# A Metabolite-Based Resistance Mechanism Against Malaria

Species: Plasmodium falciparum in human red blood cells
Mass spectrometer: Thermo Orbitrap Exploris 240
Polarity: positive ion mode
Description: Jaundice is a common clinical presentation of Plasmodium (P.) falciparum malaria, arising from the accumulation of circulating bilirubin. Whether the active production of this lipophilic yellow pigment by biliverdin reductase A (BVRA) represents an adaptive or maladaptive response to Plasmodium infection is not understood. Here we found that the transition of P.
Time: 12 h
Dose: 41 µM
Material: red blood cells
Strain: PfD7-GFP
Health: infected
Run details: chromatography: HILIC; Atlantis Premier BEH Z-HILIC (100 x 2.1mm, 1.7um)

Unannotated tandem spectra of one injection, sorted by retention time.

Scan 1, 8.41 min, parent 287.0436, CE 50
large [above 40% of base peak] at m/z 52.0979 277.3448 79.9933 72.0290 55.4930 64.6854.

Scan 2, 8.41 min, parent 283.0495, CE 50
large [above 40% of base peak] at m/z 79.7118 89.1618 269.8992 156.2652 104.3874.

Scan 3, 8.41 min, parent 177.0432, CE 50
large [above 40% of base peak] at m/z 59.3349 84.1722.

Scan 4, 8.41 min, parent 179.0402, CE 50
large [above 40% of base peak] at m/z 44.5674 72.4002 44.0948 51.9614.

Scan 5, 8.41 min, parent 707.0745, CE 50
large [above 40% of base peak] at m/z 503.5869 129.9588 78.9882 458.1106.

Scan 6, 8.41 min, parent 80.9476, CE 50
large [above 40% of base peak] at m/z 80.9477.

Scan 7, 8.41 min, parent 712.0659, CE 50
large [above 40% of base peak] at m/z 134.9255 153.2790.

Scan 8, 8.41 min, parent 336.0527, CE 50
large [above 40% of base peak] at m/z 228.4311 60.1929 332.0515 125.1437.

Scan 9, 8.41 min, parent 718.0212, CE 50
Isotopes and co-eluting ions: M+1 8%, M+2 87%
large [above 40% of base peak] at m/z 102.0479 315.2690 209.0151 91.4127 193.3564.

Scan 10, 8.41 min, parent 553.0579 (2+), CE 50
large [above 40% of base peak] at m/z 859.7565 625.8004 276.9141 228.4189 690.6492 201.2851 165.3351 540.9318 246.3410 399.0407.

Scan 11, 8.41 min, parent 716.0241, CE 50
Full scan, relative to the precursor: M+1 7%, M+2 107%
large [above 40% of base peak] at m/z 75.4629 343.5357 86.0754 109.2642 135.8899.

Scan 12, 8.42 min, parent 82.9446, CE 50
large [above 40% of base peak] at m/z 82.9448 42.0338.
small [below 10%] at m/z 51.2041 45.3009 45.3655 63.8401 41.4289 41.5424 42.6167.

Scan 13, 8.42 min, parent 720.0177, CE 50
large [above 40% of base peak] at m/z 106.7323 663.1088 137.7276 113.3537 96.0949.

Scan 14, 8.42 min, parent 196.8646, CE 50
large [above 40% of base peak] at m/z 80.9478.
small [below 10%] at m/z 103.4296 55.8225 45.1795 112.8009 45.2491 53.3425.

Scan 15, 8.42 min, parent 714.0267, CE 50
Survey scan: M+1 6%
large [above 40% of base peak] at m/z 360.2070 93.4489 92.9552.

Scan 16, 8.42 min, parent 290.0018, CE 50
large [above 40% of base peak] at m/z 143.7663 70.6283 58.8964 73.0577.

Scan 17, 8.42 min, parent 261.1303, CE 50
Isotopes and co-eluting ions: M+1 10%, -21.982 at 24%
large [above 40% of base peak] at m/z 261.1303 82.9450.
medium [10-40%] at m/z 86.0964 84.0440 132.1003 195.9937 175.8959.

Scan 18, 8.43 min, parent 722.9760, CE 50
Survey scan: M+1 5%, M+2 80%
large [above 40% of base peak] at m/z 80.9478.
medium [10-40%] at m/z 508.0974 143.1772 460.2094.

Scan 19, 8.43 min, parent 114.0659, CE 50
large [above 40% of base peak] at m/z 114.0658 44.0494.
medium [10-40%] at m/z 72.0808 58.0654.

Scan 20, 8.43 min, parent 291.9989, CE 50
large [above 40% of base peak] at m/z 160.0112 51.0506 52.9701 180.0420 78.8714.

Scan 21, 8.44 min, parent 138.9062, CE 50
large [above 40% of base peak] at m/z 80.9478.
small [below 10%] at m/z 111.0918 92.1101 51.9692 89.1051.

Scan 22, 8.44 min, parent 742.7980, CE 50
large [above 40% of base peak] at m/z 80.9476 82.9450.
medium [10-40%] at m/z 90.9767 216.9226 218.9200 610.5656 477.2493 272.9107.

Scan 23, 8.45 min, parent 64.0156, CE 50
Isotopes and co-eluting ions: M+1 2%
large [above 40% of base peak] at m/z 64.0157.
small [below 10%] at m/z 51.3685 62.1413.

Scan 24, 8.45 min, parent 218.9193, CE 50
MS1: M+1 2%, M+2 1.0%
large [above 40% of base peak] at m/z 82.9448.
medium [10-40%] at m/z 90.9765.
small [below 10%] at m/z 80.9476.

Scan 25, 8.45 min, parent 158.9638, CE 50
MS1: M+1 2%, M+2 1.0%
large [above 40% of base peak] at m/z 90.9765.

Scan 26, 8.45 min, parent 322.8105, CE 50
large [above 40% of base peak] at m/z 80.9478.
small [below 10%] at m/z 63.2652 63.2599 90.0567 213.2917 84.1620.

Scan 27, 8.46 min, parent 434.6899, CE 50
large [above 40% of base peak] at m/z 80.9475 124.1024 213.0629 134.8390.

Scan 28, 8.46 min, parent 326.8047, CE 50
large [above 40% of base peak] at m/z 80.9481 82.9449.
medium [10-40%] at m/z 52.0137 61.0029 314.2207 314.1414.

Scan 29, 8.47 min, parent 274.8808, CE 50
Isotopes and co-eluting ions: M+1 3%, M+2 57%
large [above 40% of base peak] at m/z 80.9477.
medium [10-40%] at m/z 90.9767.
small [below 10%] at m/z 68.3300 61.3842 124.3283 96.5729 62.0534.

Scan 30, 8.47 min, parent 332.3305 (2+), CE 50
large [above 40% of base peak] at m/z 91.0541 332.3310 80.9477.
medium [10-40%] at m/z 240.2683.
small [below 10%] at m/z 90.9767 241.2708 92.0578 185.3790 163.0753.
